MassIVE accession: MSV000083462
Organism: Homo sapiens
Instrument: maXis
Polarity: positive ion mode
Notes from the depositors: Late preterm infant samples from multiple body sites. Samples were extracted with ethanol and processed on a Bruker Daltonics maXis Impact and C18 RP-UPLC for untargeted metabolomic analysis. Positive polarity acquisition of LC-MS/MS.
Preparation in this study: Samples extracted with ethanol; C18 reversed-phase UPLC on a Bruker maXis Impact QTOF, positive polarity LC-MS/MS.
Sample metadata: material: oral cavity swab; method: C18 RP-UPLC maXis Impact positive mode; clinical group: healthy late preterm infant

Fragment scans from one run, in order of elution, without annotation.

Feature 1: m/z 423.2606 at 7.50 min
strong (>30%): 152.998 162.983 180.994
medium (5-30%): 134.987 199.005
weak (<5%): 89.062 181.997 237.058

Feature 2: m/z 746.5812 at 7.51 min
strong (>30%): 89.062 133.089 177.116 746.580
medium (5-30%): 85.104 113.136 117.094 127.151 131.074 134.092 175.100 183.215 221.144 227.242 265.170 271.270 315.298 547.345 729.553 730.557
weak (<5%): 87.046 99.119 141.169 161.121 178.119 309.198 353.224

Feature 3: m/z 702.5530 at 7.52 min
strong (>30%): 89.063 133.089 177.116 702.552
medium (5-30%): 71.089 85.104 113.135 117.094 127.151 131.073 134.092 178.120 183.215 221.143 227.241 265.171 271.268 315.297 503.318 685.526 686.529
weak (<5%): 87.047 90.067 99.119 141.168 175.100 184.077 184.218

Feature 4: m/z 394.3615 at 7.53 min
strong (>30%): 89.062 133.089 195.127
medium (5-30%): 71.088 85.103 105.072 107.073 145.105 147.044 151.100 157.105 159.120 173.136 177.116 179.002 196.135 205.016 230.161 249.046 293.071 377.335
weak (<5%): 83.088 97.105 127.153 139.036 139.059 160.048 171.118 178.128 183.213 275.062 378.338 392.257

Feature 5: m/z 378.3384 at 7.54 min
strong (>30%): 89.063 133.089
medium (5-30%): 71.088 85.103 90.065 107.074 109.104 134.094 151.100 177.116 195.127
weak (<5%): 95.090 196.132

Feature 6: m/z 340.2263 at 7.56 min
strong (>30%): 105.036 163.079 251.082 340.226
medium (5-30%): 106.041 139.054 161.068 163.034 181.043 183.082 205.095 207.058 227.114 233.072 249.121 277.103 278.108 318.214 321.131
weak (<5%): 71.088 119.005 145.019 148.058 189.048 196.094 225.066 234.080 249.068 252.088 274.184 295.109 318.718 319.217 338.114

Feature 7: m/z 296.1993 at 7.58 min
strong (>30%): 163.032 207.058 233.075 251.086 277.101 296.199
medium (5-30%): 100.993 119.005 126.047 137.013 139.055 145.020 148.060 161.068 181.043 183.081 189.046 205.095 225.069 274.188 275.195
weak (<5%): 95.087 208.063 215.028 234.083 249.065 252.093 252.172 259.092 277.057 278.109

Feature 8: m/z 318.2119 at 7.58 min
strong (>30%): 149.063 150.067 207.058 251.085 277.102 318.212
medium (5-30%): 105.036 106.040 119.003 139.056 145.019 148.058 161.069 163.031 174.077 181.040 183.083 205.098 207.034 208.064 225.068 227.110 233.075 234.076 249.070 278.106 295.118 296.203 296.702 303.118
weak (<5%): 215.029 274.185

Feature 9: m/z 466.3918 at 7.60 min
strong (>30%): 89.062 133.089
medium (5-30%): 71.089 85.104 134.092 177.116 283.183 431.257
weak (<5%): 90.067 99.119 107.071 109.104 127.150 183.213 195.125 239.154 249.049 296.199 431.324

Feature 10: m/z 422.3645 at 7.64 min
strong (>30%): 89.063 133.088 180.993
medium (5-30%): 71.090 85.103 134.981 141.169 151.098 152.998 162.983 177.115 179.005 195.129 199.006 205.019 239.153 240.156 361.213 387.228
weak (<5%): 183.213

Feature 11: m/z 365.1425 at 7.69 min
strong (>30%): 365.143
medium (5-30%): 89.063 105.036 163.030 189.006 215.029 243.106 297.120 299.133 300.137 337.174
weak (<5%): 159.001

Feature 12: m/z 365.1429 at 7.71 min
strong (>30%): 365.143
medium (5-30%): 105.038 116.976 174.994 215.023 243.102 299.136
